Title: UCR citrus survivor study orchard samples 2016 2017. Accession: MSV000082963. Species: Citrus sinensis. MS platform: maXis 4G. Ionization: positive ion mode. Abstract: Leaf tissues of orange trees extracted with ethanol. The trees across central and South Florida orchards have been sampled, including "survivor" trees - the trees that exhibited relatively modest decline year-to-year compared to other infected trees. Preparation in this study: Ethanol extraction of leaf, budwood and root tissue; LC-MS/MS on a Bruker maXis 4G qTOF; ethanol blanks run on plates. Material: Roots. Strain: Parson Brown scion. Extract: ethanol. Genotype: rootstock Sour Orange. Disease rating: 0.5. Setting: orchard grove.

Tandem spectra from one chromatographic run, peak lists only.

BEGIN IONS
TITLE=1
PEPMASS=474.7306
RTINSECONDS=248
474.7297 100
249.0724 27
465.7259 16
466.2256 6
461.2392 5
460.7282 5
250.0729 4
267.0819 4
459.7249 4
467.7263 3
417.2161 3
281.1204 2
466.7206 2
251.1040 2
451.7236 2
189.0562 2
268.1057 2
354.6556 2
305.1071 2
416.1865 2
442.0944 2
292.0870 2
306.1069 2
340.1581 2
246.0774 2
445.7318 2
460.2217 2
443.1536 2
243.1006 2
368.1819 2
411.6940 2
473.2222 2
418.3683 2
244.0798 1
311.1425 1
473.1110 1
END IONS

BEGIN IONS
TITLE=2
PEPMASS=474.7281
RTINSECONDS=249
474.7307 100
249.0741 15
465.7260 9
466.2242 5
411.1998 3
268.1149 2
381.6828 2
460.7281 2
468.2330 2
353.6730 2
472.1844 2
346.1485 2
393.7030 2
321.6631 2
355.6653 2
461.2321 2
467.7383 2
446.2284 2
466.1797 2
345.1804 2
311.1751 2
395.6884 2
459.7177 2
461.7397 2
242.1232 2
399.4778 2
400.1702 2
460.9007 2
356.6515 1
462.1118 1
197.0590 1
304.1244 1
349.0616 1
347.6517 1
430.2484 1
459.2788 1
END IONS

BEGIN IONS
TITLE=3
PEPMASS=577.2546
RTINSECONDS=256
577.2529 100
504.2002 50
505.1989 18
227.0695 17
431.1540 11
472.1713 9
228.0712 6
127.0434 5
474.1856 5
429.1733 5
142.1532 5
433.1661 5
206.8623 5
256.7434 5
445.8241 4
233.0867 4
337.1080 4
520.2184 4
446.1677 4
548.9492 4
316.1494 4
575.7515 4
404.9156 4
416.1400 4
456.1432 4
497.3292 4
97.0609 4
201.0043 3
446.1346 3
213.0900 3
242.0942 3
368.0403 3
545.2385 3
232.9398 3
308.1012 3
368.1732 3
END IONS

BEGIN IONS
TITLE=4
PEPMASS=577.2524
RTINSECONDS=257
577.2501 100
504.2011 49
227.0672 17
337.1052 14
505.1956 12
519.2229 12
446.1710 9
520.2226 7
300.1165 7
487.1983 7
228.0751 6
545.2290 5
574.2339 5
296.1226 5
489.2084 4
369.0858 4
497.4500 4
574.7495 4
472.1797 4
394.1036 4
246.0707 4
306.0485 4
508.3416 4
574.6763 4
441.7935 4
351.1850 3
460.1963 3
508.9450 3
527.1498 3
519.0609 3
274.9271 3
316.0432 3
211.9975 3
245.0483 3
401.1339 3
474.1371 3
END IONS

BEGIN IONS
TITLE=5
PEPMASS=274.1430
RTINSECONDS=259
234.9492 100
221.0415 62
218.0241 53
245.0462 49
233.0464 46
224.1086 44
169.0601 40
225.0562 38
231.0400 34
232.0691 34
155.0836 33
144.0585 30
271.0797 29
229.9904 28
198.9364 26
257.9750 26
260.0720 26
269.8853 26
232.0950 26
256.1267 26
226.0851 25
247.0527 25
131.0851 24
233.9137 23
243.0509 23
222.0424 21
259.0908 21
170.0526 21
178.0267 21
157.0575 20
188.0690 20
215.0577 20
103.0446 19
215.0898 18
225.0819 18
250.9453 18
END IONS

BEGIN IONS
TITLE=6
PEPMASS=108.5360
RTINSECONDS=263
98.5110 100
87.0045 34
97.5129 16
95.0096 4
END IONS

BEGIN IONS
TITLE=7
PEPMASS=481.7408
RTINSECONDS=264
481.7367 100
472.7249 12
466.7283 11
337.6877 10
233.0823 9
446.1807 9
356.1888 8
423.1328 8
211.1139 8
473.2254 8
446.2293 7
405.1002 7
133.0702 7
254.9409 7
458.7088 7
239.1902 7
405.1990 7
197.1019 6
290.1350 6
324.1492 6
414.2200 6
468.7464 6
294.2049 6
335.0972 6
218.1282 6
227.0784 6
257.0890 6
399.1913 6
441.0819 6
451.1653 6
468.2184 6
473.7258 6
170.0247 5
193.9939 5
217.1196 5
223.1093 5
END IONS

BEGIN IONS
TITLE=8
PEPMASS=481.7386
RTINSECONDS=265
481.7377 100
473.7328 24
405.2003 16
382.1607 15
319.0911 13
466.7550 11
181.0998 11
209.0985 11
472.7517 10
479.1007 10
363.0940 10
472.7224 10
475.2429 10
272.1499 9
464.2675 9
223.0294 9
397.3298 9
404.7177 9
210.0837 9
399.3504 9
121.0646 9
211.1065 9
245.0974 9
312.1070 9
462.7915 9
95.0854 8
170.1091 8
404.1391 8
406.3814 8
454.0833 8
472.4430 8
242.0479 8
441.9464 8
453.7377 8
131.0773 8
276.0775 8
END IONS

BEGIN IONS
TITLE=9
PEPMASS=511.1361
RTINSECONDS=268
511.1342 100
435.2089 25
300.1617 18
476.2362 17
286.1158 14
385.1761 14
244.1042 13
494.2510 12
178.0734 12
257.1154 12
281.0825 12
254.1232 11
312.1657 11
179.0733 11
241.1269 11
246.1036 10
388.9412 10
135.0781 9
145.0637 9
317.1290 9
247.1006 9
280.0923 9
328.1762 9
403.1966 9
462.2180 9
489.4749 9
301.1057 8
400.8489 8
408.1551 8
372.2003 8
430.2007 8
158.0670 8
161.0506 8
370.1391 8
421.2101 8
474.1540 8
END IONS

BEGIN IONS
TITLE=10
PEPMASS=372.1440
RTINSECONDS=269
372.1454 100
357.1220 29
285.0624 8
339.1136 5
300.0833 5
270.0628 4
242.0497 4
296.0561 4
256.0589 3
313.0372 3
259.0733 3
175.0819 2
351.0342 2
239.9443 2
358.1255 2
367.9218 2
286.0606 2
297.0784 2
296.8705 2
359.1359 2
135.0390 2
159.0655 2
187.0752 2
343.6684 2
257.0717 2
271.0475 2
175.1486 2
256.1347 2
261.0970 2
322.1054 2
324.0909 2
348.9196 2
355.1316 2
255.0336 2
268.1280 2
339.3798 2
END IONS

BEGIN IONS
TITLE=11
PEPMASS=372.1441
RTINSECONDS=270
372.1435 100
357.1180 37
343.0823 11
339.1089 10
257.0677 9
298.0764 8
285.0585 7
299.0719 6
358.1304 6
353.0064 6
300.0898 5
354.1358 5
324.0845 5
214.1209 5
149.0638 4
286.0753 4
364.6982 4
370.1278 4
349.3827 4
270.0772 3
345.0995 3
353.1751 3
259.9996 3
275.7431 3
252.0687 3
304.1045 3
262.0713 3
287.0746 3
296.0532 3
316.0674 3
354.3268 3
243.0485 3
352.8891 3
293.0668 3
296.1009 3
310.1080 3
END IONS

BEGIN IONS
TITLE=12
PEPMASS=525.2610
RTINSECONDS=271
476.2374 100
494.2375 80
489.2357 79
416.1775 63
197.0971 56
209.0965 52
186.0941 51
523.2327 49
175.0791 42
146.0628 36
281.0792 34
237.0898 27
247.1053 27
490.2392 27
223.1099 27
358.1506 26
120.0576 25
228.0988 25
495.2456 25
163.0694 25
268.1421 25
184.0745 24
289.9878 23
186.0710 23
256.1359 22
268.0888 21
449.2098 21
478.2334 21
507.2469 21
210.1019 20
224.1080 20
286.1662 20
324.1532 20
212.1120 19
232.1002 19
399.1898 19
END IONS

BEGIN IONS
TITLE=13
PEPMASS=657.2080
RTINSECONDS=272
312.0865 100
297.0617 65
657.2096 38
599.1700 29
313.0900 20
288.0903 17
584.1390 10
298.0685 9
282.0388 9
600.1729 9
569.1237 6
585.1562 6
273.0647 5
601.1967 5
254.0501 5
311.0777 4
312.0240 4
370.1322 4
299.0702 4
396.8652 4
268.0587 4
288.0555 3
568.1472 3
120.0830 3
287.0797 3
464.6745 3
610.1125 3
269.0522 3
272.0595 3
633.2747 3
472.8168 3
475.2005 3
503.1597 3
639.2108 3
398.7834 3
634.1971 3
END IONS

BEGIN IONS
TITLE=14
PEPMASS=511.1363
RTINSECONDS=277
267.0626 100
511.1383 58
285.0736 37
268.0673 18
286.0732 12
265.0837 11
227.0331 7
509.1761 7
351.0965 7
413.1155 6
509.1109 6
286.1180 5
251.0688 5
493.7675 5
265.0430 5
395.6576 5
286.0313 5
449.0883 5
144.0567 5
237.1373 5
215.0569 4
365.0965 4
233.1168 4
246.1272 4
289.1703 4
387.3877 4
508.1030 4
308.0977 4
481.0439 4
379.1295 4
269.0688 4
284.1010 4
382.1296 4
492.1908 4
76.0763 4
95.0846 4
END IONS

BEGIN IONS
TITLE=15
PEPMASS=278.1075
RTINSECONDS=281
166.0495 100
113.0582 22
121.0259 19
234.9496 12
213.9215 12
85.0640 11
235.9570 10
115.0758 10
167.0556 8
203.0681 8
181.9544 7
232.9308 6
95.0465 6
201.9189 6
203.1039 6
274.0588 6
216.9373 5
170.9658 5
198.9607 5
239.0343 5
254.9506 5
221.0791 5
244.0542 5
175.0694 4
206.9739 4
267.9451 4
236.0828 4
271.9696 4
148.0379 4
272.0949 4
238.0950 4
233.9222 3
237.0453 3
253.9662 3
276.1816 3
151.0444 3
END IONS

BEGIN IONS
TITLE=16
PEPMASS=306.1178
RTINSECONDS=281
134.0580 100
259.0941 25
285.0763 23
282.0838 22
281.9170 20
191.0813 17
229.0827 17
281.0753 16
203.1703 14
232.1123 14
293.0724 14
203.1073 13
133.0770 12
135.0191 12
116.0496 11
219.0870 11
225.0714 11
287.0896 11
303.0440 11
178.0716 11
231.0582 11
244.8941 11
291.0735 11
199.0888 11
237.0910 11
95.0145 10
193.0643 10
267.0688 10
157.0983 10
213.0489 10
272.9350 10
106.9563 9
198.0876 9
200.0624 9
265.0619 9
105.0723 9
END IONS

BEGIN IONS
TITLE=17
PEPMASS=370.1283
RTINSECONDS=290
370.1285 100
355.1047 51
340.0818 20
356.1092 13
312.0892 10
341.0838 3
322.0738 3
337.1003 3
280.0592 3
338.1020 2
254.0464 2
355.0580 2
268.0632 2
324.0912 2
354.1041 2
313.0945 2
357.1078 2
269.0770 2
310.0934 2
242.0851 2
273.0669 1
284.0901 1
267.0757 1
194.9127 1
297.0597 1
161.0593 1
284.0546 1
356.0473 1
282.0344 1
155.1040 1
163.0801 1
253.1231 1
296.0596 1
193.0886 1
353.2117 1
133.0883 1
END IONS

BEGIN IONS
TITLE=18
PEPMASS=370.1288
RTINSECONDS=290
370.1292 100
355.1046 45
340.0824 18
356.1099 10
312.0858 10
322.0735 5
313.0844 3
354.1371 3
357.1115 3
294.0797 2
339.1078 2
337.0896 2
284.0949 2
273.0622 2
297.0681 2
298.0721 2
354.1047 2
254.0453 2
314.0848 2
338.1018 1
340.0454 1
296.0488 1
343.0894 1
172.1309 1
270.0605 1
269.0660 1
327.1046 1
226.0508 1
284.0593 1
323.0730 1
341.0857 1
95.8762 1
265.1605 1
317.0814 1
323.0938 1
300.0604 1
END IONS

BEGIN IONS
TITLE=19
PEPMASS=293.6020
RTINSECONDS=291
282.0944 100
215.1094 42
269.0871 21
229.0909 20
273.0825 17
137.9995 16
226.0952 15
208.0934 15
204.0850 13
223.1808 12
259.9490 12
231.0766 12
194.0589 11
216.0885 11
161.0252 11
221.0823 11
285.0694 11
144.0578 10
252.1011 10
142.0181 10
284.7137 10
189.0779 10
197.0441 10
171.0792 9
214.1054 9
217.0522 9
290.1866 9
242.1214 9
291.0981 9
157.1081 9
162.0626 9
185.0572 9
190.0441 9
185.0965 8
219.1324 8
159.0368 8
END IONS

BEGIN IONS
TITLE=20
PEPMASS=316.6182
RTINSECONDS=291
282.0944 100
294.1047 17
149.0581 16
273.0876 10
291.0962 8
285.0977 7
206.0752 7
251.0923 6
283.1062 6
195.0648 6
95.0121 6
203.0715 5
259.0961 4
314.1106 4
315.0883 4
187.1458 4
201.0873 4
277.1392 4
107.0819 4
260.0963 4
97.9917 3
217.0567 3
222.0550 3
283.1687 3
239.0619 3
155.0895 3
195.0428 3
259.2225 3
193.9411 3
246.0819 3
225.0437 3
174.0564 2
222.0820 2
249.1248 2
172.0697 2
127.0532 2
END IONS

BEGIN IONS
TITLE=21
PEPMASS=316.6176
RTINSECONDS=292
149.0619 100
282.0927 99
283.0908 20
248.0801 14
105.0309 10
285.1483 10
287.1312 10
305.1036 10
95.0138 10
259.2537 9
249.8927 9
281.0753 9
286.1181 9
211.0326 8
287.3568 8
190.0453 8
175.0411 8
181.0712 8
213.7946 8
227.1115 8
233.1185 8
117.0585 7
253.1097 7
295.1171 7
297.0251 7
95.0481 7
182.0448 7
279.0700 7
105.0125 7
203.0791 7
315.0977 7
145.1003 7
209.0999 7
219.9819 7
229.0994 7
264.0667 7
END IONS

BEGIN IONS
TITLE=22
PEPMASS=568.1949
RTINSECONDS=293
568.1956 100
496.1382 84
258.0757 36
497.1446 24
213.0523 21
239.0697 20
282.0719 9
340.1232 8
270.0831 8
337.1014 8
379.0620 8
265.0805 8
323.1001 7
244.0581 6
281.0749 6
312.1268 6
256.0645 6
327.1022 6
324.0912 6
191.0758 6
185.0637 6
302.0944 6
404.0749 5
267.1528 5
267.1016 5
159.1189 4
212.9736 4
340.0899 4
240.0735 4
338.1000 4
269.9505 4
551.1931 4
270.0425 4
297.0992 4
444.6695 4
504.8703 4
END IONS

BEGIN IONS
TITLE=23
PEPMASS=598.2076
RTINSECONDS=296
598.2057 100
526.1505 95
340.1207 50
511.1245 39
337.1110 38
301.1342 36
527.1531 21
285.0721 15
239.0711 15
273.0646 14
335.1146 13
298.0727 12
508.1335 12
338.0960 12
289.0593 11
581.3004 11
550.0302 11
459.4528 10
370.1331 10
469.1020 10
595.1506 10
131.0380 10
352.1275 10
243.0532 9
307.0880 9
541.1526 9
527.1159 9
203.0722 9
267.9303 8
382.0819 8
410.0902 8
140.0671 8
193.0912 8
261.0592 8
298.1050 8
439.1939 8
END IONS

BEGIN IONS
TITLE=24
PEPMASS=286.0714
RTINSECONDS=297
286.0711 100
258.0764 37
273.0594 33
256.0560 23
188.9586 15
230.0404 14
268.9312 14
229.0823 13
269.9128 13
175.0009 13
221.0654 12
225.0409 12
265.0728 12
228.0655 11
231.0941 11
244.0486 11
215.0608 10
234.9504 10
257.1489 10
186.0488 10
195.0744 10
241.0603 10
264.1018 10
270.9165 9
271.0568 9
163.1375 9
217.0541 9
245.0639 9
253.0661 9
243.0520 8
258.0446 8
262.9365 8
270.0375 8
220.9276 7
226.0521 7
158.0730 6
END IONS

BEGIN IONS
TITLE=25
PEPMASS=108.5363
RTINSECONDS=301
98.5125 100
98.4897 13
86.9935 9
87.0052 9
106.5221 9
97.5156 7
END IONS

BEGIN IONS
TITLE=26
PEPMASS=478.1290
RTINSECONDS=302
478.1273 100
256.0590 15
257.0734 12
420.0807 10
419.1211 9
432.0833 9
228.0706 8
422.4780 8
359.8740 8
476.1490 8
418.1221 8
399.8234 7
433.0965 7
434.0992 7
337.1093 7
476.1792 7
458.1516 6
239.1037 6
463.1108 6
413.2155 5
430.8260 5
435.0418 5
367.8573 5
448.0657 5
473.1479 5
475.2047 5
180.0699 5
446.1063 5
305.0529 5
398.3560 5
409.8300 5
243.0061 5
307.1566 5
448.1157 5
459.2243 5
120.0803 5
END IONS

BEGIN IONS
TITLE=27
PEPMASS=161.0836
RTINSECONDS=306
152.0860 100
81.0700 89
84.9587 85
105.0679 83
108.0459 61
133.0582 61
90.9656 59
106.0723 59
95.0626 56
113.9621 52
119.0856 52
161.0829 52
131.0842 46
132.0542 46
END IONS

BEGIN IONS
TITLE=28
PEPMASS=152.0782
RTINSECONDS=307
129.0622 100
133.0597 73
138.0670 62
150.0781 56
142.1626 44
126.0495 41
138.0209 40
132.0271 36
119.0023 35
101.0315 34
107.9273 31
143.0694 31
96.0537 31
109.0482 30
95.0891 22
146.0270 22
82.0132 21
123.0421 20
130.0621 20
89.0634 19
114.9701 19
150.1017 18
107.8837 15
108.0852 13
112.0065 12
END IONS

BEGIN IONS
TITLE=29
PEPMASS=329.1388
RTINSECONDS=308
302.0670 100
317.0894 24
255.0612 22
329.1390 20
203.0347 17
227.0671 9
259.0525 9
230.0449 9
241.0321 9
273.0743 8
256.0628 8
287.0432 8
299.0771 8
245.0811 6
284.0519 5
327.1588 5
174.0595 3
274.0721 3
149.0581 3
185.0473 3
258.0415 3
291.1172 3
175.0715 3
200.0754 3
143.0484 2
213.0438 2
223.0605 2
303.0740 2
269.0229 2
285.1163 2
259.0924 2
149.0262 2
218.0772 2
316.0770 2
212.0651 2
242.0415 2
END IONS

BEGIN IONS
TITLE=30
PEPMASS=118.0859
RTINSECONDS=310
118.0851 100
END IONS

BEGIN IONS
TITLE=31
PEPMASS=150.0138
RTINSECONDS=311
150.0131 100
105.0322 21
138.0278 12
122.0220 9
137.0413 9
98.1046 9
123.0215 8
128.0136 8
138.1739 6
END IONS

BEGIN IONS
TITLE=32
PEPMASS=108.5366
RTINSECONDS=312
98.5114 100
96.0080 25
87.0029 17
98.9218 13
98.5578 12
106.5185 12
88.8544 11
89.5064 11
78.5193 10
95.5103 9
89.4592 8
END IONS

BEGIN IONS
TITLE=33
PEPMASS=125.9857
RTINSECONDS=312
84.9600 100
114.9376 13
102.9655 11
110.9754 6
120.9754 5
END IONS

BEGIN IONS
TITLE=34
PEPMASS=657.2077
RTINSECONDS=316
312.0868 100
297.0646 34
370.1296 29
313.0898 20
298.0686 8
371.1320 5
302.0973 3
269.0652 2
282.0331 2
312.0110 2
283.0424 2
240.0634 1
254.0431 1
657.2055 1
315.1030 1
359.2145 1
279.0440 1
251.0537 1
END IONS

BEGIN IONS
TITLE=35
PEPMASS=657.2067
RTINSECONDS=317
312.0870 100
370.1266 40
297.0618 29
313.0957 13
298.0704 7
302.1003 4
269.0656 4
368.8888 4
485.1775 4
337.0945 3
241.0694 3
314.0835 3
395.1749 3
396.8514 3
222.7625 2
404.9609 2
370.0374 2
282.0320 2
298.6722 2
371.1224 2
394.0889 2
279.0581 2
127.0378 2
461.1935 2
617.2035 2
630.7076 2
211.1112 2
258.0803 2
371.1530 2
432.9265 2
531.1909 2
583.1229 2
283.0100 2
444.8166 2
451.1637 2
604.9865 2
END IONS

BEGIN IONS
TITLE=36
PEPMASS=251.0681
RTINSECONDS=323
251.0683 100
251.2522 1
END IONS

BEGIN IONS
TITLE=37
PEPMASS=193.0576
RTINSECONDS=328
161.0372 100
170.0403 87
193.0579 41
152.0305 37
179.0389 28
135.0461 17
182.0486 11
173.0465 11
143.0257 10
151.0237 10
171.0499 10
165.8014 9
124.0334 9
137.1086 9
170.2036 9
115.0302 8
157.0365 8
128.0550 7
156.0867 7
179.8185 4
END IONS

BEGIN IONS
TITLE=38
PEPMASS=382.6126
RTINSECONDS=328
371.1052 100
266.0707 50
380.1113 37
275.0767 26
257.0657 22
303.0535 17
229.0868 14
362.1011 11
372.1073 10
175.0403 9
187.0378 6
211.0763 6
248.0570 5
285.0419 5
183.0802 4
321.0694 4
213.0551 4
267.0712 4
304.0560 3
269.0763 2
230.0881 2
188.0410 2
363.1003 2
276.0748 2
371.3374 2
161.0351 2
179.0472 2
189.0570 2
170.0415 2
293.0622 2
259.0669 2
373.1065 1
201.0552 1
362.8314 1
299.0757 1
155.0840 1
END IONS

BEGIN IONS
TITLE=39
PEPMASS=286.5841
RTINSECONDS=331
275.0760 100
266.0719 61
229.0851 40
257.0659 30
248.0613 11
284.0803 10
285.0421 10
211.0737 7
133.0428 7
230.0846 6
170.0361 6
266.7695 5
273.0706 5
159.0426 5
267.0724 5
161.0402 5
213.0511 5
275.1548 5
168.0603 4
187.0409 4
265.0443 4
250.0776 4
254.2544 4
275.8167 4
165.0676 3
278.0823 3
268.9802 3
155.0833 3
119.0499 3
257.2735 3
183.0799 3
218.0107 3
222.0395 3
214.0494 3
249.0249 3
181.0655 3
END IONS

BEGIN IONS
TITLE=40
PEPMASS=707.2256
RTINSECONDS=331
251.0672 100
476.1393 92
371.1060 50
269.0778 36
266.0722 27
477.1407 23
479.1477 22
380.1096 18
275.0773 13
362.1008 12
480.1533 11
252.0718 11
257.0670 11
229.0855 8
285.0431 6
372.1076 6
477.6519 6
303.0558 6
485.1433 4
366.1685 3
292.0940 3
321.0660 3
590.6777 3
381.1107 3
478.1433 3
363.1064 3
248.0600 3
270.0800 2
481.1488 2
383.1343 2
230.0884 2
183.0820 2
603.5320 2
365.0638 2
479.0857 2
371.0160 2
END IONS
